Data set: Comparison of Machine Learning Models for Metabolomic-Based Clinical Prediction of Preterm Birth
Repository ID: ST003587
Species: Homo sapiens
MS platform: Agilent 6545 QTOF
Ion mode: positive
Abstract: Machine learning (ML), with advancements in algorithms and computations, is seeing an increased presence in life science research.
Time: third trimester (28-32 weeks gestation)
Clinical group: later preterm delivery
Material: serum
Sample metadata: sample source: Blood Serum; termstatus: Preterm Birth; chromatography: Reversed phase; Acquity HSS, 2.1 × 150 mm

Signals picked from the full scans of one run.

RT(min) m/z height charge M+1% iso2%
3.01 180.063 1.9e3 - - -
3.01 395.177 8.1e2 - - -
3.02 231.083 3.9e3 1 12 -
3.02 437.310 1.7e3 1 28 -
3.02 289.124 1.3e3 - - -
3.02 121.520 7.8e2 - - -
3.03 249.064 1.0e3 - - -
3.03 249.159 8.0e2 - - -
3.03 203.088 1.6e3 - - -
3.03 223.057 9.6e2 - - -
3.03 291.131 8.6e2 - - -
3.04 218.137 2.0e3 - - -
3.04 147.030 1.8e3 - - -
3.04 146.117 8.9e2 - - -
3.06 239.138 4.8e3 - - -
3.06 167.067 2.6e3 - - -
3.06 231.119 1.2e3 - - -
3.06 238.106 1.1e3 - - -
3.07 142.976 9.0e2 - - -
3.07 192.063 9.6e2 - - -
3.07 257.148 8.3e2 - - -
3.08 257.098 3.4e3 - - -
3.08 171.099 2.9e3 - - -
3.08 170.118 2.4e3 - - -
3.08 183.073 2.1e3 - - -
3.09 201.073 4.8e3 1 8 -
3.09 140.068 3.7e3 - - -
3.09 279.131 1.4e3 - - -
3.09 227.052 1.1e3 - - -
3.09 176.072 1.0e3 - - -
3.09 110.011 8.5e2 - - -
3.09 293.146 8.5e2 - - -
3.09 185.078 3.7e3 1 12 -
3.09 215.088 2.4e3 - - -
3.09 130.526 1.2e3 - - -
3.09 151.039 9.1e2 - - -
3.09 163.033 8.0e2 - - -
3.09 348.188 7.6e2 - - -
3.10 261.120 3.2e3 - - -
3.10 169.096 1.7e3 - - -
3.10 144.101 1.5e3 - - -
3.11 184.094 1.1e3 - - -
3.11 165.052 1.1e3 - - -
3.12 199.094 4.2e3 1 11 -
3.12 201.109 1.8e3 - - -
3.13 186.112 1.1e3 - - -
3.14 194.079 1.9e3 - - -
3.14 224.089 1.9e3 - - -
3.14 172.133 1.2e3 - - -
3.14 200.127 9.9e2 - - -
3.15 182.078 2.3e3 - - -
3.15 251.055 1.8e3 - - -
3.15 87.028 1.4e3 - - -
3.15 133.051 9.6e2 - - -
3.15 124.075 7.7e2 - - -
3.16 219.053 4.2e3 - - -
3.16 224.127 1.8e3 - - -
3.16 107.541 1.2e3 - - -
3.16 212.091 1.0e3 - - -
3.16 319.135 9.3e2 - - -
3.16 173.080 2.0e3 - - -
3.16 237.655 9.9e2 - - -
3.16 282.130 7.0e2 - - -
3.17 144.080 8.3e2 - - -
3.18 210.073 1.6e3 - - -
3.18 207.023 1.2e3 - - -
3.19 195.110 3.9e3 1 11 -
3.19 227.138 2.5e3 - - -
3.19 242.100 1.7e3 - - -
3.20 287.109 3.1e3 1 15 -
3.20 168.100 1.6e3 - - -
3.20 146.117 2.5e3 - - -
3.20 258.206 1.4e3 - - -
3.20 100.112 1.0e3 - - -
3.21 247.114 2.7e3 1 10 -
3.21 126.055 1.5e3 - - -
3.21 126.091 1.2e3 - - -
3.21 348.187 7.0e2 - - -
3.22 231.083 3.2e3 1 11 -
3.22 221.090 2.4e3 - - -
3.22 227.052 1.2e3 - - -
3.22 108.044 1.1e3 - - -
3.23 125.986 4.7e3 - - -
3.23 211.093 4.1e3 - - -
3.23 84.960 2.8e3 - - -
3.23 181.047 1.1e3 - - -
3.23 111.043 9.5e2 - - -
3.23 208.094 2.9e3 - - -
3.24 319.162 4.4e3 - - -
3.24 303.104 7.0e2 - - -
3.24 279.100 9.0e2 - - -
3.25 190.143 1.1e3 - - -
3.25 334.172 9.6e2 - - -
3.25 214.143 2.0e3 - - -
3.25 143.070 1.7e3 - - -
3.25 253.067 8.1e2 - - -
3.25 290.146 7.6e2 - - -
3.26 276.143 2.5e3 - - -
3.26 121.028 1.5e3 - - -
3.26 102.033 1.2e3 - - -
3.26 335.156 1.2e3 - - -
3.26 165.112 3.3e3 - - -
3.27 201.073 4.6e3 1 8 -
3.28 169.083 4.5e3 - - -
3.28 175.034 3.1e3 - - -
3.28 169.017 1.9e3 - - -
3.28 283.164 1.8e3 - - -
3.28 249.064 1.4e3 - - -
3.28 323.156 3.0e3 1 18 -
3.28 244.128 1.8e3 - - -
3.28 153.052 1.8e3 - - -
3.28 189.075 1.3e3 - - -
3.28 164.068 1.3e3 - - -
3.28 131.036 9.8e2 - - -
3.28 105.525 9.7e2 - - -
3.28 261.064 8.1e2 - - -
3.29 238.104 1.2e3 - - -
3.30 273.130 1.5e3 - - -
3.30 250.104 2.0e3 - - -
3.30 256.115 9.6e2 - - -
3.31 258.169 2.4e3 1 14 -
3.31 255.083 1.3e3 - - -
3.32 191.092 3.5e3 - - -
3.32 199.057 2.5e3 - - -
3.32 222.111 9.9e2 - - -
3.34 225.073 3.9e3 1 11 -
3.34 271.114 2.8e3 - - -
3.34 180.101 1.3e3 - - -
3.34 582.297 1.2e3 1 30 -
3.34 197.128 1.0e3 - - -
3.34 220.058 7.7e2 - - -
3.35 109.064 7.8e2 - - -
3.35 182.080 1.8e3 - - -
3.35 269.119 1.7e3 - - -
3.35 277.116 1.5e3 - - -
3.35 139.073 1.1e3 - - -
3.36 207.060 4.1e3 1 8 -
3.36 167.996 1.0e3 - - -
3.36 89.530 9.6e2 - - -
3.36 254.099 9.1e2 - - -
3.36 127.074 3.4e3 - - -
3.36 247.048 1.8e3 - - -
3.36 260.149 1.0e3 - - -
3.36 378.198 8.6e2 - - -
3.36 201.043 8.5e2 - - -
3.36 349.140 8.0e2 - - -
3.37 241.068 4.5e3 1 15 -
3.37 133.076 1.7e3 - - -
3.37 351.151 1.7e3 1 23 -
3.37 145.086 7.8e2 - - -
3.37 367.148 5.3e3 1 17 -
3.37 243.182 3.8e3 2 26 -
3.37 432.209 3.1e3 1 25 -
3.37 163.034 2.6e3 - - -
3.37 334.172 2.2e3 1 22 -
3.37 289.124 1.1e3 - - -
3.37 485.357 9.8e2 - - -
3.37 464.234 8.9e2 1 29 -
3.37 191.029 8.3e2 - - -
3.38 184.096 2.7e3 - - -
3.38 445.240 2.6e3 - - -
3.38 367.182 2.3e3 1 17 -
3.38 425.188 1.7e3 - - -
3.38 202.107 1.6e3 - - -
3.38 179.067 1.1e3 - - -
3.38 170.081 1.1e3 - - -
3.39 395.177 1.3e3 - - -
3.39 254.138 9.9e2 - - -
3.39 437.310 9.3e2 - - -
3.39 196.094 8.8e2 - - -
3.39 193.084 1.2e3 - - -
3.39 237.073 1.1e3 - - -
3.39 316.162 8.8e2 - - -
3.39 228.131 8.6e2 - - -
3.40 321.141 2.8e3 1 16 -
3.40 178.083 2.2e3 - - -
3.40 120.080 1.5e3 - - -
3.40 298.096 8.3e2 - - -
3.40 299.159 1.5e3 - - -
3.40 194.079 1.4e3 - - -
3.40 202.086 9.8e2 - - -
3.41 293.146 5.2e3 1 12 -
3.41 139.051 2.7e3 - - -
3.41 233.089 1.2e3 - - -
3.42 256.174 1.6e3 - - -
3.42 323.100 1.3e3 - - -
3.42 223.143 1.2e3 - - -
3.42 201.109 3.0e3 - - -
3.42 182.061 2.6e3 - - -
3.42 87.028 1.9e3 - - -
3.42 89.059 1.4e3 - - -
3.42 133.051 1.2e3 - - -
3.42 117.091 9.1e2 - - -
3.42 126.090 8.1e2 - - -
3.43 166.084 3.7e3 1 8 -
3.43 219.053 3.3e3 - - -
3.43 73.064 1.8e3 - - -
3.43 145.017 1.3e3 - - -
3.43 107.541 1.0e3 - - -
3.44 111.043 1.5e3 - - -
3.44 569.290 1.5e3 1 25 -
3.44 167.002 1.4e3 - - -
3.44 173.019 1.2e3 - - -
3.45 181.072 4.5e3 - - -
3.45 117.102 3.1e3 - - -
3.45 241.154 9.9e2 - - -
3.45 277.115 8.1e2 - - -
3.45 247.114 1.5e3 - - -
3.45 271.078 1.0e3 - - -
3.45 548.378 9.3e2 1 35 -
3.46 200.127 1.7e3 - - -
3.46 195.063 1.7e3 - - -
3.46 373.191 1.4e3 - - -
3.46 693.365 7.0e2 - - -
3.46 478.250 4.2e3 1 28 -
3.46 221.169 1.0e3 - - -
3.46 406.193 9.4e2 - - -
3.46 531.277 8.2e2 - - -
3.46 142.538 7.2e2 - - -
3.47 409.186 5.0e3 1 20 -
3.47 117.057 3.3e3 - - -
3.47 142.065 2.7e3 - - -
3.47 160.076 2.2e3 - - -
3.47 91.054 1.8e3 - - -
3.47 289.048 1.4e3 - - -
3.47 379.182 1.3e3 1 26 -
3.47 122.026 1.0e3 - - -
3.47 420.209 9.4e2 - - -
3.47 447.132 9.1e2 - - -
3.47 462.219 7.9e2 - - -
3.47 243.044 7.7e2 - - -
3.47 335.090 7.5e2 - - -
3.47 130.065 4.3e3 1 11 -
3.47 143.073 4.1e3 - - -
3.47 249.061 2.7e3 - - -
3.47 302.146 2.4e3 - - -
3.47 228.083 1.4e3 - - -
3.47 323.157 1.2e3 - - -
3.47 633.308 7.9e2 - - -
3.47 707.344 7.8e2 - - -
3.48 115.054 1.9e3 - - -
3.48 635.323 1.2e3 1 36 -
3.48 270.096 1.1e3 - - -
3.48 492.230 9.2e2 - - -
3.48 266.099 7.1e2 - - -
3.48 432.218 1.6e3 - - -
3.48 238.106 1.2e3 - - -
3.49 515.282 2.5e3 1 30 -
3.49 301.124 2.3e3 - - -
3.49 617.313 2.2e3 - - -
3.49 498.267 7.9e2 1 31 -
3.50 464.234 2.2e3 1 21 -
3.50 346.174 9.6e2 - - -
3.50 289.124 4.7e3 - - -
3.50 418.226 3.6e3 - - -
3.50 200.090 2.2e3 - - -
3.50 114.091 1.8e3 - - -
3.50 161.065 7.3e2 - - -
3.50 208.099 7.3e2 - - -
3.51 172.052 2.7e3 - - -
3.51 315.140 9.6e2 - - -
3.51 121.028 9.4e2 - - -
3.51 174.049 8.8e2 - - -
3.51 196.060 7.6e2 - - -
3.52 269.099 3.9e3 - - -
3.52 197.128 1.8e3 1 18 -
3.52 262.104 1.0e3 - - -
3.52 299.112 8.7e2 - - -
3.52 240.122 4.0e3 - - -
3.52 209.137 8.4e2 - - -
3.53 168.063 1.2e3 - - -
3.53 258.108 7.1e2 - - -
3.53 189.123 1.9e3 - - -
3.53 213.073 1.9e3 - - -
3.53 233.063 1.6e3 - - -
3.53 115.075 1.0e3 - - -
3.53 237.159 9.5e2 - - -
3.54 173.107 9.5e2 - - -
3.54 153.091 8.3e2 - - -
3.55 102.091 1.4e3 - - -
3.55 255.083 1.1e3 - - -
3.55 506.245 5.4e3 1 19 -
3.55 337.172 2.0e3 - - -
3.55 167.068 1.4e3 - - -
3.55 61.007 1.3e3 - - -
3.55 199.156 8.7e2 2 36 -
3.55 388.183 7.3e2 - - -
3.56 404.214 4.9e3 1 20 -
3.56 575.302 7.3e2 - - -
3.56 556.308 1.2e3 1 30 -
3.57 171.062 1.3e3 - - -
3.57 291.133 1.2e3 - - -
3.57 433.212 1.1e3 - - -
3.57 261.143 4.6e3 1 17 -
3.57 261.125 3.7e3 - - -
3.57 153.051 3.1e3 - - -
3.57 150.044 1.1e3 - - -
3.57 226.015 7.9e2 - - -
3.57 195.149 7.6e2 - - -
3.57 97.991 7.1e2 - - -
3.58 169.017 5.4e3 - - -
3.58 319.162 5.3e3 1 16 -
3.58 545.292 3.5e3 1 23 -
3.58 105.525 3.1e3 - - -
3.58 113.059 2.9e3 - - -
3.58 448.240 2.3e3 - - -
3.58 305.096 1.7e3 - - -
3.58 261.064 1.5e3 - - -
3.58 299.145 1.5e3 1 17 -
3.58 327.078 9.4e2 - - -
3.58 210.043 9.0e2 - - -
3.58 582.297 8.1e2 - - -
3.58 151.032 4.0e3 1 9 -
3.58 543.285 3.1e3 - - -
3.58 131.036 2.1e3 - - -
3.58 126.091 2.0e3 - - -
3.58 103.590 1.4e3 - - -
3.58 96.520 1.1e3 - - -
3.58 240.158 1.0e3 - - -
3.58 193.045 8.2e2 - - -
3.58 56.049 7.7e2 - - -
3.59 410.227 2.6e3 1 20 -
3.59 148.112 1.7e3 - - -
3.59 298.125 1.3e3 - - -
3.59 401.214 7.5e2 - - -
3.60 165.138 1.0e3 - - -
3.60 221.078 4.7e3 1 12 -
3.60 200.127 1.6e3 - - -
3.60 259.114 1.3e3 - - -
3.60 243.119 1.2e3 - - -
3.60 224.591 8.3e2 - - -
3.61 158.117 5.3e3 1 9 -
3.61 182.080 3.0e3 - - -
3.61 345.150 2.0e3 1 15 -
3.61 132.102 1.8e3 - - -
3.61 263.079 1.4e3 - - -
3.61 242.138 7.0e2 - - -
3.61 154.084 1.9e3 - - -
3.61 159.065 1.5e3 - - -
3.61 109.041 9.0e2 - - -
3.61 211.057 7.6e2 - - -
3.61 112.112 7.0e2 - - -
3.62 275.135 1.8e3 - - -
3.62 303.140 2.9e3 - - -
3.62 168.099 1.8e3 - - -
3.62 208.094 1.7e3 - - -
3.62 259.078 1.2e3 - - -
3.62 374.203 9.3e2 - - -
3.63 194.079 1.2e3 - - -
3.63 189.123 3.0e3 - - -
3.63 195.099 1.1e3 - - -
3.63 515.282 9.3e2 - - -
3.65 437.224 8.4e2 - - -
3.65 244.154 7.9e2 - - -
3.66 117.549 3.5e3 - - -
3.66 185.105 8.1e2 - - -
3.66 90.976 7.0e2 - - -
3.67 76.523 2.1e3 - - -
3.67 133.065 2.0e3 - - -
3.67 96.080 2.0e3 - - -
3.67 171.099 1.7e3 - - -
3.67 198.083 1.6e3 - - -
3.67 311.127 1.5e3 - - -
3.67 124.006 1.1e3 - - -
3.67 106.041 7.6e2 - - -
3.67 204.060 7.6e2 - - -
3.67 234.109 2.3e3 - - -
3.67 153.578 1.5e3 - - -
3.67 125.535 1.1e3 - - -
3.67 214.015 9.0e2 - - -
3.67 239.070 7.8e2 - - -
3.67 208.133 7.8e2 - - -
3.68 413.214 2.3e3 1 25 -
3.68 97.538 1.1e3 - - -
3.68 122.546 8.3e2 - - -
3.69 158.096 2.2e3 1 16 -
3.69 531.312 1.7e3 1 29 -
3.70 344.156 1.6e3 - - -
3.70 172.097 9.5e2 - - -
3.71 255.086 8.9e2 - - -
3.71 300.201 1.4e3 - - -
3.71 283.174 1.4e3 - - -
3.71 184.097 9.3e2 - - -
3.72 209.137 2.3e3 - - -
3.72 238.104 1.7e3 - - -
3.72 177.051 1.1e3 - - -
3.72 161.064 1.1e3 - - -
3.72 200.164 7.4e2 - - -
3.72 107.966 7.3e2 - - -
3.72 213.110 4.1e3 1 12 -
3.73 131.049 1.2e3 - - -
3.73 187.096 1.1e3 - - -
3.73 130.030 7.4e2 - - -
3.73 110.536 7.0e2 - - -
3.73 123.080 4.7e3 1 11 -
3.73 95.085 4.0e3 - - -
3.73 207.062 3.0e3 1 9 -
3.73 225.042 2.0e3 - - -
3.73 81.017 1.6e3 - - -
3.73 163.073 1.6e3 - - -
